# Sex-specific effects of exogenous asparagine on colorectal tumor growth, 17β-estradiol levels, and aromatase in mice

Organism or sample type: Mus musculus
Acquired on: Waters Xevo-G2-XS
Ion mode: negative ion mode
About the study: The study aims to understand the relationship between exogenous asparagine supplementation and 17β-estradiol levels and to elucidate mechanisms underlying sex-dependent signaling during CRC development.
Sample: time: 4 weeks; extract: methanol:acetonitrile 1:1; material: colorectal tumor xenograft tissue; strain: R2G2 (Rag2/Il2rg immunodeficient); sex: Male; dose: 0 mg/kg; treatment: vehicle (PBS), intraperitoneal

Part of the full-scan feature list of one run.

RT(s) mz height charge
169 1052.677 1.8e3 -
169 658.662 1.8e3 -
169 692.666 1.6e3 -
169 769.621 1.6e3 -
169 839.002 1.6e3 -
169 677.664 1.5e3 -
169 1016.680 1.5e3 -
169 843.613 1.4e3 1
169 206.078 1.4e3 -
169 840.665 1.3e3 -
169 869.674 1.3e3 -
169 697.993 1.2e3 -
169 1077.517 1.2e3 2
169 657.331 1.1e3 -
169 1049.525 1.1e3 -
169 784.333 1.0e3 -
169 942.510 9.7e2 -
169 1054.680 9.5e2 -
169 1052.524 9.4e2 -
169 1033.024 9.0e2 -
169 434.302 6.9e3 1
169 470.278 3.4e3 1
169 731.997 2.1e3 -
169 943.341 1.5e3 1
169 909.342 1.5e3 -
169 661.324 1.1e3 -
169 516.655 1.1e3 -
169 256.234 1.1e3 -
169 971.015 9.6e2 2
169 1091.267 9.6e2 -
169 382.482 9.3e2 -
169 676.996 2.1e3 -
169 763.590 1.7e3 -
169 499.655 1.5e3 -
169 356.981 1.4e3 -
169 640.999 1.3e3 -
169 516.661 1.2e3 -
169 836.504 1.1e3 -
169 802.007 1.0e3 -
170 872.674 3.5e3 -
